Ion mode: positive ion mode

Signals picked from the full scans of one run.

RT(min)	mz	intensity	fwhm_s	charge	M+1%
15.15	662.652	1.8e1	5	-	-
15.15	541.220	3.8e1	5	-	-
15.15	101.010	3.8e1	5	-	-
15.15	520.498	2.7e1	14	-	-
15.15	596.626	1.7e1	3	-	-
15.15	182.199	1.4e1	6	-	-
15.16	101.074	4.9e1	10	-	-
15.16	183.978	3.0e1	3	-	-
15.16	341.946	2.6e1	11	-	-
15.16	302.985	2.1e1	8	-	-
15.16	549.524	2.1e1	4	-	-
15.16	588.545	1.9e1	4	-	-
15.16	102.510	1.5e1	16	-	-
15.17	548.523	3.4e1	16	-	-
15.17	970.600	2.0e1	5	-	-
15.17	338.345	2.0e1	5	-	-
15.17	124.967	1.4e1	7	-	-
15.18	975.583	3.0e1	3	-	-
15.18	540.551	2.6e1	5	-	-
15.18	678.472	2.5e1	6	-	-
15.18	167.992	2.2e1	11	-	-
15.18	354.937	1.9e1	4	-	-
15.18	611.490	1.6e1	4	-	-
15.18	618.438	1.5e1	6	-	-
15.19	522.502	3.4e1	5	-	-
15.19	100.960	3.4e1	8	-	-
15.19	571.438	1.6e1	4	-	-
15.20	576.556	4.0e1	11	-	-
15.20	566.576	3.0e1	3	-	-
15.20	580.596	2.8e1	5	-	-
15.20	103.962	1.9e1	20	-	-
15.20	241.891	5.3e1	26	-	-
15.20	101.510	3.9e1	47	-	-
15.20	554.573	2.5e1	13	-	-
15.20	182.193	1.7e1	13	-	-
15.21	512.523	2.2e1	3	-	-
15.21	113.521	1.7e1	14	-	-
15.22	145.961	5.7e1	43	-	-
15.22	163.996	3.4e1	41	-	-
15.22	634.636	2.6e1	5	-	-
15.22	110.521	2.4e1	6	-	-
15.22	630.602	1.6e1	5	-	-
15.22	514.539	1.6e1	4	-	-
15.23	100.014	6.6e1	41	-	-
15.23	313.913	3.8e1	17	-	-
15.23	522.514	3.7e1	19	-	-
15.23	101.013	3.3e1	9	-	-
15.23	594.604	3.1e1	5	-	-
15.23	117.965	2.9e1	24	-	-
15.23	574.539	2.9e1	6	-	-
15.23	582.601	2.8e1	4	-	-
15.23	295.898	1.9e1	8	-	-
15.23	539.547	1.8e1	8	-	-
15.23	256.925	1.6e1	6	-	-
15.23	495.483	1.6e1	4	-	-
15.23	509.513	1.5e1	4	-	-
15.24	600.433	3.2e1	4	-	-
15.24	606.605	3.1e1	5	-	-
15.24	568.591	2.7e1	14	-	-
15.24	354.941	2.1e1	4	-	-
15.24	287.897	1.9e1	7	-	-
15.24	630.613	1.7e1	3	-	-
15.24	492.453	1.5e1	5	-	-
15.24	647.472	1.4e1	3	-	-
15.25	526.539	3.2e1	4	-	-
15.25	338.352	3.1e1	6	-	-
15.25	494.818	2.3e1	4	-	-
15.25	465.268	2.1e1	6	-	-
15.25	610.644	2.1e1	6	-	-
15.25	607.602	2.1e1	12	-	-
15.25	537.543	1.7e1	5	-	-
15.25	432.226	1.7e1	8	-	-
15.25	254.914	1.6e1	4	-	-
15.26	313.919	4.2e1	6	-	-
15.26	524.525	3.7e1	17	-	-
15.26	605.590	1.7e1	6	-	-
15.26	633.634	1.5e1	11	-	-
15.26	112.964	1.5e1	4	-	-
15.26	830.518	6.0e1	8	1	49
15.26	536.525	3.9e1	6	-	-
15.26	927.236	1.9e1	4	-	-
15.27	534.505	3.9e1	9	-	-
15.27	245.881	2.7e1	6	-	-
15.27	484.500	2.2e1	7	-	-
15.28	520.499	2.8e1	7	-	-
15.28	586.548	2.2e1	8	-	-
15.28	379.309	1.8e1	4	-	-
15.28	969.620	1.8e1	3	-	-
15.29	313.913	4.8e1	13	-	-
15.29	146.985	3.5e1	15	-	-
15.29	496.493	3.3e1	6	-	-
15.30	158.970	5.5e1	10	-	-
15.30	538.546	4.0e1	5	-	-
15.30	606.611	3.7e1	6	-	-
15.30	620.622	3.3e1	8	-	-
15.30	973.556	2.9e1	5	1	48
15.30	581.593	2.7e1	9	-	-
15.30	630.598	2.3e1	5	-	-
15.30	588.559	2.0e1	3	-	-
15.30	580.211	1.9e1	5	-	-
